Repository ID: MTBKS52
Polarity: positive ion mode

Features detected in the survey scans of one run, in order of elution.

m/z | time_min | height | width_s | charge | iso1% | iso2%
105.066 | 7.72 | 1.9e1 | 3 | - | - | -
467.266 | 7.72 | 1.9e1 | 5 | - | - | -
100.013 | 7.72 | 1.0e1 | 4 | - | - | -
123.079 | 7.72 | 1.0e1 | 3 | - | - | -
133.101 | 7.73 | 3.9e1 | 4 | - | - | -
119.085 | 7.73 | 3.6e1 | 5 | - | - | -
121.100 | 7.73 | 2.3e1 | 3 | - | - | -
149.945 | 7.73 | 9.6e0 | 3 | - | - | -
538.146 | 7.74 | 1.5e1 | 3 | - | - | -
215.160 | 7.74 | 1.5e1 | 5 | - | - | -
159.960 | 7.74 | 1.3e1 | 6 | - | - | -
158.008 | 7.76 | 1.3e1 | 3 | - | - | -
139.984 | 7.77 | 2.8e1 | 4 | - | - | -
171.998 | 7.78 | 1.5e1 | 4 | - | - | -
112.514 | 7.78 | 1.0e1 | 4 | - | - | -
126.957 | 7.78 | 9.3e0 | 3 | - | - | -
100.508 | 7.80 | 2.2e1 | 11 | - | - | -
158.001 | 7.80 | 1.9e1 | 6 | - | - | -
159.965 | 7.80 | 1.8e1 | 3 | - | - | -
141.963 | 7.81 | 6.0e1 | 6 | - | - | -
111.982 | 7.81 | 3.3e1 | 5 | - | - | -
115.964 | 7.81 | 2.7e1 | 19 | - | - | -
184.986 | 7.82 | 1.8e1 | 7 | - | - | -
303.882 | 7.85 | 1.1e1 | 4 | - | - | -
100.014 | 7.85 | 1.0e1 | 3 | - | - | -
111.980 | 7.86 | 2.8e1 | 4 | - | - | -
111.522 | 7.86 | 1.5e1 | 4 | - | - | -
139.980 | 7.86 | 1.7e1 | 4 | - | - | -
156.965 | 7.87 | 1.6e1 | 5 | - | - | -
241.888 | 7.88 | 3.1e1 | 10 | - | - | -
139.985 | 7.93 | 2.2e1 | 4 | - | - | -
171.989 | 7.93 | 1.5e1 | 14 | - | - | -
111.982 | 7.96 | 3.4e1 | 3 | - | - | -
159.963 | 7.96 | 1.9e1 | 6 | - | - | -
140.997 | 7.96 | 1.0e1 | 4 | - | - | -
607.316 | 7.97 | 2.0e1 | 3 | - | - | -
111.523 | 7.97 | 1.2e1 | 5 | - | - | -
549.306 | 7.98 | 6.6e1 | 6 | - | - | -
638.231 | 7.99 | 3.5e1 | 2 | - | - | -
100.009 | 7.99 | 1.0e1 | 10 | - | - | -
639.242 | 8.00 | 2.6e1 | 5 | - | - | -
165.986 | 8.00 | 1.2e1 | 6 | - | - | -
301.259 | 8.00 | 1.2e1 | 4 | - | - | -
172.968 | 8.00 | 9.1e0 | 3 | - | - | -
299.233 | 8.02 | 1.6e1 | 4 | - | - | -
111.985 | 8.02 | 3.3e1 | 16 | - | - | -
143.959 | 8.05 | 2.0e1 | 4 | - | - | -
111.515 | 8.06 | 1.1e1 | 4 | - | - | -
186.957 | 8.07 | 6.1e1 | 3 | - | - | -
112.960 | 8.07 | 2.2e1 | 23 | - | - | -
143.959 | 8.07 | 2.0e1 | 4 | - | - | -
313.280 | 8.08 | 9.1e0 | 11 | - | - | -
141.960 | 8.08 | 6.5e1 | 28 | - | - | -
117.959 | 8.09 | 1.3e1 | 6 | - | - | -
171.994 | 8.10 | 2.4e1 | 2 | - | - | -
115.962 | 8.11 | 2.3e1 | 7 | - | - | -
145.957 | 8.12 | 1.2e1 | 3 | - | - | -
186.955 | 8.13 | 6.2e1 | 3 | - | - | -
140.994 | 8.13 | 1.1e1 | 3 | - | - | -
124.956 | 8.13 | 1.1e1 | 3 | - | - | -
114.971 | 8.14 | 1.5e1 | 2 | - | - | -
313.268 | 8.14 | 1.4e1 | 5 | - | - | -
165.986 | 8.15 | 9.6e0 | 7 | - | - | -
142.966 | 8.16 | 1.4e1 | 7 | - | - | -
111.981 | 8.20 | 2.7e1 | 4 | - | - | -
449.253 | 8.20 | 1.2e1 | 4 | - | - | -
243.883 | 8.20 | 1.1e1 | 2 | - | - | -
126.959 | 8.20 | 1.1e1 | 9 | - | - | -
184.985 | 8.21 | 2.2e1 | 7 | - | - | -
449.278 | 8.23 | 1.6e1 | 6 | - | - | -
112.515 | 8.24 | 1.1e1 | 7 | - | - | -
169.975 | 8.26 | 2.4e1 | 6 | - | - | -
114.974 | 8.26 | 1.6e1 | 5 | - | - | -
250.177 | 8.27 | 3.3e1 | 11 | - | - | -
229.204 | 8.27 | 1.4e1 | 3 | - | - | -
110.020 | 8.28 | 2.7e1 | 4 | - | - | -
241.886 | 8.29 | 2.7e1 | 9 | - | - | -
467.276 | 8.29 | 2.2e1 | 9 | - | - | -
158.002 | 8.29 | 1.4e1 | 7 | - | - | -
228.193 | 8.30 | 6.0e1 | 11 | - | - | -
111.981 | 8.30 | 3.2e1 | 3 | - | - | -
507.262 | 8.30 | 1.2e1 | 4 | - | - | -
228.198 | 8.30 | 5.5e1 | 9 | - | - | -
141.963 | 8.31 | 5.8e1 | 4 | - | - | -
112.516 | 8.31 | 1.2e1 | 5 | - | - | -
147.968 | 8.31 | 1.0e1 | 5 | - | - | -
145.930 | 8.32 | 2.3e1 | 5 | - | - | -
171.987 | 8.32 | 1.7e1 | 5 | - | - | -
156.963 | 8.33 | 1.1e1 | 5 | - | - | -
117.932 | 8.34 | 1.3e1 | 5 | - | - | -
175.146 | 8.34 | 1.1e1 | 10 | - | - | -
449.275 | 8.35 | 1.7e1 | 7 | - | - | -
186.960 | 8.36 | 6.7e1 | 11 | - | - | -
141.959 | 8.36 | 5.7e1 | 12 | 1 | 18 | -
139.981 | 8.36 | 3.3e1 | 4 | - | - | -
111.986 | 8.36 | 2.1e1 | 2 | - | - | -
112.958 | 8.36 | 1.9e1 | 7 | - | - | -
468.277 | 8.37 | 1.0e1 | 8 | - | - | -
140.994 | 8.38 | 1.5e1 | 7 | - | - | -
485.296 | 8.38 | 1.3e1 | 4 | - | - | -
193.151 | 8.39 | 9.7e0 | 2 | - | - | -
115.965 | 8.41 | 2.7e1 | 19 | - | - | -
143.958 | 8.41 | 2.0e1 | 10 | - | - | -
156.962 | 8.41 | 1.4e1 | 4 | - | - | -
157.083 | 8.42 | 1.1e1 | 3 | - | - | -
467.282 | 8.44 | 2.5e1 | 7 | - | - | -
125.963 | 8.45 | 9.1e0 | 8 | - | - | -
141.963 | 8.46 | 6.1e1 | 6 | - | - | -
112.955 | 8.46 | 1.5e1 | 6 | - | - | -
172.972 | 8.48 | 1.0e1 | 6 | - | - | -
114.968 | 8.49 | 1.2e1 | 4 | - | - | -
100.012 | 8.50 | 1.0e1 | 6 | - | - | -
138.978 | 8.51 | 1.2e1 | 9 | - | - | -
149.952 | 8.52 | 1.2e1 | 9 | - | - | -
303.883 | 8.52 | 1.3e1 | 4 | - | - | -
117.937 | 8.52 | 1.0e1 | 4 | - | - | -
169.977 | 8.53 | 2.3e1 | 22 | - | - | -
450.269 | 8.55 | 1.1e1 | 6 | - | - | -
258.885 | 8.56 | 2.2e1 | 5 | - | - | -
236.939 | 8.56 | 1.1e1 | 2 | - | - | -
154.986 | 8.58 | 2.1e1 | 5 | - | - | -
112.514 | 8.60 | 1.5e1 | 7 | - | - | -
117.960 | 8.60 | 1.2e1 | 5 | - | - | -
165.986 | 8.63 | 1.0e1 | 3 | - | - | -
241.886 | 8.63 | 2.7e1 | 10 | - | - | -
111.519 | 8.64 | 2.1e1 | 19 | - | - | -
117.950 | 8.64 | 1.6e1 | 3 | - | - | -
140.996 | 8.64 | 1.1e1 | 7 | - | - | -
111.985 | 8.65 | 3.3e1 | 8 | - | - | -
467.268 | 8.65 | 2.7e1 | 3 | - | - | -
303.882 | 8.65 | 1.7e1 | 4 | - | - | -
149.951 | 8.66 | 1.5e1 | 5 | - | - | -
115.968 | 8.67 | 2.8e1 | 5 | - | - | -
100.510 | 8.68 | 2.7e1 | 4 | - | - | -
111.982 | 8.68 | 2.8e1 | 6 | - | - | -
157.999 | 8.68 | 1.4e1 | 4 | - | - | -
139.991 | 8.70 | 2.1e1 | 6 | - | - | -
265.109 | 8.71 | 4.3e1 | 4 | - | - | -
241.886 | 8.74 | 3.5e1 | 15 | - | - | -
115.966 | 8.74 | 2.5e1 | 8 | - | - | -
110.017 | 8.74 | 3.4e1 | 53 | - | - | -
112.517 | 8.74 | 1.0e1 | 4 | - | - | -
143.959 | 8.75 | 2.8e1 | 15 | - | - | -
303.885 | 8.76 | 1.5e1 | 4 | - | - | -
184.985 | 8.78 | 2.3e1 | 2 | - | - | -
112.514 | 8.78 | 1.1e1 | 4 | - | - | -
112.960 | 8.79 | 2.7e1 | 3 | - | - | -
417.224 | 8.79 | 1.1e1 | 6 | - | - | -
141.963 | 8.80 | 5.6e1 | 4 | - | - | -
186.956 | 8.81 | 6.6e1 | 10 | - | - | -
111.978 | 8.82 | 2.3e1 | 4 | - | - | -
131.962 | 8.83 | 9.5e0 | 3 | - | - | -
449.261 | 8.85 | 1.7e1 | 6 | - | - | -
140.998 | 8.85 | 1.6e1 | 4 | - | - | -
159.960 | 8.85 | 1.8e1 | 5 | - | - | -
171.989 | 8.85 | 1.6e1 | 9 | - | - | -
117.958 | 8.85 | 1.5e1 | 6 | - | - | -
169.978 | 8.86 | 2.5e1 | 8 | - | - | -
140.955 | 8.87 | 1.2e1 | 5 | - | - | -
111.983 | 8.88 | 2.6e1 | 7 | - | - | -
154.983 | 8.91 | 2.9e1 | 5 | - | - | -
171.995 | 8.92 | 1.6e1 | 7 | - | - | -
172.973 | 8.92 | 1.1e1 | 4 | - | - | -
275.201 | 8.94 | 3.2e1 | 3 | - | - | -
111.519 | 8.94 | 1.9e1 | 13 | - | - | -
112.958 | 8.95 | 2.3e1 | 5 | - | - | -
140.955 | 8.95 | 9.1e0 | 3 | - | - | -
111.979 | 8.97 | 2.5e1 | 4 | - | - | -
467.276 | 8.97 | 1.9e1 | 8 | - | - | -
275.893 | 8.97 | 9.1e0 | 10 | - | - | -
114.967 | 8.98 | 1.8e1 | 3 | - | - | -
146.982 | 8.98 | 9.8e0 | 5 | - | - | -
112.517 | 8.99 | 1.2e1 | 6 | - | - | -
126.958 | 8.99 | 9.2e0 | 7 | - | - | -
100.012 | 8.99 | 9.1e0 | 10 | - | - | -
169.975 | 9.00 | 2.8e1 | 11 | - | - | -
241.882 | 9.01 | 3.1e1 | 4 | - | - | -
153.982 | 9.02 | 1.2e1 | 9 | - | - | -
417.238 | 9.03 | 1.1e1 | 9 | - | - | -
114.970 | 9.04 | 1.4e1 | 7 | - | - | -
113.013 | 9.04 | 1.4e1 | 7 | - | - | -
182.973 | 9.05 | 2.2e1 | 6 | - | - | -
241.885 | 9.06 | 3.1e1 | 6 | - | - | -
139.986 | 9.06 | 2.8e1 | 21 | - | - | -
126.953 | 9.06 | 9.4e0 | 4 | - | - | -
111.977 | 9.06 | 2.3e1 | 6 | - | - | -
258.882 | 9.06 | 2.2e1 | 5 | - | - | -
141.960 | 9.07 | 6.0e1 | 28 | - | - | -
158.001 | 9.09 | 1.6e1 | 4 | - | - | -
258.889 | 9.10 | 1.7e1 | 5 | - | - | -
101.072 | 9.10 | 1.5e1 | 4 | - | - | -
369.170 | 9.10 | 1.1e1 | 4 | - | - | -
337.275 | 9.11 | 1.3e1 | 5 | - | - | -
112.515 | 9.11 | 1.2e1 | 8 | - | - | -
112.961 | 9.12 | 2.1e1 | 4 | - | - | -
281.101 | 9.14 | 2.8e1 | 2 | - | - | -
795.326 | 9.15 | 3.5e1 | 3 | - | - | -
121.063 | 9.16 | 5.0e1 | 5 | 1 | 12 | -
486.098 | 9.16 | 4.1e1 | 4 | - | - | -
790.377 | 9.16 | 2.6e1 | 3 | - | - | -
111.983 | 9.17 | 3.1e1 | 8 | - | - | -
172.971 | 9.17 | 1.1e1 | 5 | - | - | -
149.952 | 9.18 | 1.0e1 | 5 | - | - | -
143.961 | 9.21 | 2.2e1 | 19 | - | - | -
114.969 | 9.21 | 1.4e1 | 4 | - | - | -
288.291 | 9.22 | 2.1e1 | 6 | - | - | -
145.933 | 9.24 | 2.2e1 | 7 | - | - | -
417.238 | 9.26 | 1.4e1 | 8 | - | - | -
111.518 | 9.27 | 2.3e1 | 4 | - | - | -
172.979 | 9.27 | 9.5e0 | 3 | - | - | -
139.987 | 9.29 | 3.8e1 | 10 | - | - | -
112.958 | 9.29 | 2.1e1 | 10 | - | - | -
101.504 | 9.29 | 1.2e1 | 5 | - | - | -
115.962 | 9.31 | 2.9e1 | 5 | - | - | -
114.974 | 9.31 | 1.4e1 | 6 | - | - | -
157.086 | 9.31 | 1.0e1 | 6 | - | - | -
113.010 | 9.33 | 1.3e1 | 9 | - | - | -
111.982 | 9.34 | 2.7e1 | 8 | - | - | -
112.961 | 9.34 | 2.7e1 | 5 | - | - | -
243.888 | 9.34 | 1.5e1 | 4 | - | - | -
117.961 | 9.34 | 1.3e1 | 6 | - | - | -
115.966 | 9.35 | 2.8e1 | 7 | - | - | -
169.981 | 9.35 | 2.0e1 | 7 | - | - | -
114.971 | 9.35 | 1.4e1 | 7 | - | - | -
140.954 | 9.36 | 1.1e1 | 4 | - | - | -
130.966 | 9.39 | 6.4e1 | 52 | - | - | -
142.960 | 9.39 | 1.2e1 | 5 | - | - | -
143.958 | 9.40 | 2.5e1 | 8 | - | - | -
157.086 | 9.42 | 1.4e1 | 7 | - | - | -
112.517 | 9.43 | 1.5e1 | 16 | - | - | -
145.937 | 9.44 | 2.4e1 | 3 | - | - | -
144.982 | 9.44 | 9.5e0 | 4 | - | - | -
258.883 | 9.45 | 2.2e1 | 7 | - | - | -
243.883 | 9.45 | 1.3e1 | 3 | - | - | -
156.970 | 9.45 | 2.4e1 | 3 | - | - | -
169.978 | 9.45 | 2.1e1 | 4 | - | - | -
155.970 | 9.45 | 9.8e0 | 2 | - | - | -
112.013 | 9.46 | 6.1e1 | 4 | - | - | -
171.998 | 9.46 | 1.5e1 | 8 | - | - | -
241.887 | 9.47 | 3.7e1 | 13 | - | - | -
139.987 | 9.50 | 3.1e1 | 18 | - | - | -
143.955 | 9.51 | 2.9e1 | 6 | - | - | -
100.009 | 9.51 | 1.1e1 | 6 | - | - | -
112.963 | 9.52 | 1.2e1 | 4 | - | - | -
113.013 | 9.52 | 1.2e1 | 5 | - | - | -
153.986 | 9.52 | 1.0e1 | 5 | - | - | -
169.975 | 9.54 | 1.8e1 | 10 | - | - | -
114.968 | 9.56 | 1.2e1 | 6 | - | - | -
111.981 | 9.57 | 3.2e1 | 11 | - | - | -
154.985 | 9.57 | 2.4e1 | 7 | - | - | -
117.962 | 9.61 | 1.7e1 | 7 | - | - | -
182.971 | 9.62 | 2.2e1 | 5 | - | - | -
159.963 | 9.63 | 1.8e1 | 5 | - | - | -
241.882 | 9.64 | 3.4e1 | 11 | - | - | -
184.985 | 9.64 | 2.7e1 | 7 | - | - | -
112.514 | 9.64 | 1.8e1 | 4 | - | - | -
243.888 | 9.65 | 1.5e1 | 6 | - | - | -
111.519 | 9.66 | 2.2e1 | 20 | - | - | -
156.965 | 9.66 | 1.9e1 | 12 | - | - | -
417.246 | 9.66 | 1.2e1 | 4 | - | - | -
111.984 | 9.67 | 3.2e1 | 7 | - | - | -
100.010 | 9.67 | 1.3e1 | 8 | - | - | -
114.971 | 9.69 | 1.5e1 | 4 | - | - | -
141.957 | 9.70 | 5.5e1 | 9 | - | - | -
157.084 | 9.70 | 1.6e1 | 3 | - | - | -
101.068 | 9.70 | 1.1e1 | 5 | - | - | -
158.005 | 9.71 | 1.5e1 | 8 | - | - | -
258.876 | 9.72 | 1.9e1 | 5 | - | - | -
236.938 | 9.72 | 1.5e1 | 5 | - | - | -
149.951 | 9.74 | 9.8e0 | 5 | - | - | -
141.961 | 9.76 | 6.2e1 | 6 | - | - | -
128.949 | 9.76 | 5.9e1 | 5 | - | - | -
159.965 | 9.76 | 2.2e1 | 11 | - | - | -
143.960 | 9.78 | 3.2e1 | 7 | - | - | -
114.970 | 9.78 | 1.4e1 | 4 | - | - | -
157.083 | 9.78 | 1.3e1 | 5 | - | - | -
258.884 | 9.80 | 2.3e1 | 10 | - | - | -
111.521 | 9.80 | 1.9e1 | 5 | - | - | -
147.960 | 9.83 | 1.2e1 | 5 | - | - | -
140.992 | 9.84 | 2.1e1 | 23 | - | - | -
112.957 | 9.85 | 2.1e1 | 14 | - | - | -
169.973 | 9.88 | 1.5e1 | 5 | - | - | -
243.877 | 9.89 | 1.8e1 | 7 | - | - | -
113.015 | 9.89 | 1.6e1 | 8 | - | - | -
183.074 | 9.89 | 3.4e1 | 5 | - | - | -
112.517 | 9.89 | 1.3e1 | 15 | - | - | -
183.081 | 9.91 | 3.1e1 | 4 | - | - | -
493.290 | 9.91 | 1.4e1 | 2 | - | - | -
241.881 | 9.94 | 3.1e1 | 5 | - | - | -
169.984 | 9.94 | 1.6e1 | 4 | - | - | -
182.977 | 9.94 | 2.1e1 | 5 | - | - | -
165.983 | 9.96 | 1.1e1 | 9 | - | - | -
169.980 | 9.97 | 2.1e1 | 4 | - | - | -
100.012 | 9.97 | 1.3e1 | 14 | - | - | -
953.491 | 9.97 | 1.0e1 | 8 | - | - | -
111.977 | 10.00 | 2.3e1 | 5 | - | - | -
124.961 | 10.00 | 1.1e1 | 5 | - | - | -
141.960 | 10.01 | 6.6e1 | 15 | - | - | -
115.963 | 10.01 | 2.0e1 | 4 | - | - | -
158.006 | 10.01 | 1.2e1 | 4 | - | - | -
112.514 | 10.03 | 1.1e1 | 9 | - | - | -
158.000 | 10.04 | 1.6e1 | 8 | - | - | -
169.973 | 10.05 | 1.8e1 | 5 | - | - | -
258.888 | 10.05 | 2.1e1 | 11 | - | - | -
143.960 | 10.06 | 3.2e1 | 13 | - | - | -
140.994 | 10.07 | 2.1e1 | 8 | - | - | -
141.959 | 10.08 | 5.9e1 | 8 | - | - | -
101.507 | 10.08 | 1.1e1 | 7 | - | - | -
112.959 | 10.09 | 2.3e1 | 3 | - | - | -
199.984 | 10.09 | 1.0e1 | 4 | - | - | -
144.984 | 10.10 | 1.0e1 | 4 | - | - | -
461.260 | 10.10 | 1.0e1 | 4 | - | - | -
171.991 | 10.12 | 1.3e1 | 6 | - | - | -
139.986 | 10.14 | 3.5e1 | 12 | - | - | -
111.981 | 10.15 | 3.0e1 | 20 | - | - | -
112.518 | 10.16 | 1.5e1 | 4 | - | - | -
346.302 | 10.16 | 1.1e1 | 3 | - | - | -
417.234 | 10.16 | 1.0e1 | 4 | - | - | -
101.070 | 10.16 | 1.7e1 | 5 | - | - | -
156.967 | 10.17 | 1.5e1 | 4 | - | - | -
282.913 | 10.17 | 1.1e1 | 6 | - | - | -
117.960 | 10.18 | 1.3e1 | 6 | - | - | -
100.012 | 10.19 | 1.0e1 | 7 | - | - | -
153.978 | 10.20 | 1.2e1 | 6 | - | - | -
171.993 | 10.21 | 1.5e1 | 8 | - | - | -
337.234 | 10.21 | 5.2e1 | 11 | - | - | -
346.288 | 10.21 | 2.4e1 | 4 | - | - | -
113.015 | 10.21 | 1.6e1 | 10 | - | - | -
346.295 | 10.22 | 2.9e1 | 9 | - | - | -
141.957 | 10.23 | 5.2e1 | 3 | - | - | -
115.964 | 10.23 | 2.8e1 | 10 | - | - | -
158.000 | 10.23 | 1.3e1 | 7 | - | - | -
140.990 | 10.25 | 2.4e1 | 12 | - | - | -
182.984 | 10.25 | 1.9e1 | 5 | - | - | -
223.989 | 10.25 | 1.0e1 | 3 | - | - | -
130.965 | 10.26 | 6.3e1 | 14 | - | - | -
241.883 | 10.27 | 3.2e1 | 7 | - | - | -
154.984 | 10.27 | 1.6e1 | 3 | - | - | -
157.081 | 10.27 | 1.1e1 | 8 | - | - | -
112.954 | 10.28 | 1.7e1 | 3 | - | - | -
141.961 | 10.29 | 6.3e1 | 4 | - | - | -
117.953 | 10.29 | 2.0e1 | 3 | - | - | -
145.952 | 10.29 | 1.7e1 | 4 | - | - | -
147.961 | 10.29 | 1.3e1 | 3 | - | - | -
115.967 | 10.30 | 2.5e1 | 5 | - | - | -
113.013 | 10.30 | 1.4e1 | 11 | - | - | -
114.971 | 10.32 | 1.8e1 | 9 | - | - | -
367.148 | 10.33 | 2.1e1 | 7 | - | - | -
165.982 | 10.33 | 1.4e1 | 7 | - | - | -
353.266 | 10.34 | 4.9e1 | 6 | - | - | -
112.515 | 10.34 | 1.8e1 | 4 | 1 | 17 | -
699.354 | 10.35 | 4.2e1 | 5 | - | - | -
659.359 | 10.35 | 3.1e1 | 3 | - | - | -
182.963 | 10.35 | 1.8e1 | 3 | - | - | -
366.151 | 10.35 | 1.3e1 | 6 | - | - | -
144.985 | 10.37 | 1.1e1 | 6 | - | - | -
659.373 | 10.38 | 1.8e1 | 3 | - | - | -
140.955 | 10.38 | 1.6e1 | 5 | - | - | -
700.359 | 10.38 | 1.8e1 | 5 | - | - | -
157.089 | 10.38 | 1.3e1 | 4 | - | - | -
213.887 | 10.38 | 1.3e1 | 5 | - | - | -
184.982 | 10.39 | 3.5e1 | 13 | - | - | -
241.884 | 10.41 | 4.3e1 | 9 | - | - | -
258.894 | 10.43 | 2.2e1 | 6 | - | - | -
142.985 | 10.43 | 1.6e1 | 4 | - | - | -
117.953 | 10.43 | 1.1e1 | 5 | - | - | -
476.279 | 10.44 | 2.1e1 | 7 | - | - | -
128.950 | 10.45 | 6.1e1 | 32 | - | - | -
130.969 | 10.46 | 4.3e1 | 6 | - | - | -
141.963 | 10.47 | 6.7e1 | 7 | - | - | -
113.016 | 10.48 | 1.5e1 | 5 | - | - | -
141.958 | 10.49 | 5.5e1 | 4 | - | - | -
143.958 | 10.50 | 3.5e1 | 12 | - | - | -
171.993 | 10.50 | 1.2e1 | 5 | - | - | -
101.505 | 10.50 | 9.4e0 | 8 | - | - | -
159.963 | 10.51 | 1.4e1 | 5 | - | - | -
130.965 | 10.53 | 5.3e1 | 12 | - | - | -
139.987 | 10.53 | 4.2e1 | 11 | - | - | -
138.981 | 10.53 | 1.0e1 | 5 | - | - | -
184.982 | 10.54 | 2.7e1 | 7 | - | - | -
111.982 | 10.54 | 3.1e1 | 16 | - | - | -
154.989 | 10.54 | 1.8e1 | 6 | - | - | -
141.962 | 10.55 | 6.7e1 | 5 | - | - | -
261.226 | 10.57 | 2.1e1 | 4 | - | - | -
171.995 | 10.57 | 1.1e1 | 4 | - | - | -
186.956 | 10.59 | 6.3e1 | 11 | - | - | -
731.278 | 10.60 | 4.2e1 | 8 | - | - | -
243.893 | 10.60 | 1.5e1 | 4 | - | - | -
141.959 | 10.60 | 5.7e1 | 4 | - | - | -
367.143 | 10.60 | 4.4e1 | 8 | - | - | -
695.403 | 10.60 | 3.5e1 | 9 | - | - | -
261.221 | 10.61 | 3.6e1 | 5 | - | - | -
258.886 | 10.61 | 1.8e1 | 3 | - | - | -
335.262 | 10.62 | 2.6e1 | 5 | - | - | -
145.929 | 10.62 | 1.6e1 | 4 | - | - | -
366.151 | 10.62 | 1.5e1 | 6 | - | - | -
223.987 | 10.62 | 1.0e1 | 7 | - | - | -
696.423 | 10.62 | 9.7e0 | 4 | - | - | -
335.256 | 10.63 | 2.6e1 | 6 | - | - | -
569.230 | 10.63 | 1.8e1 | 4 | - | - | -
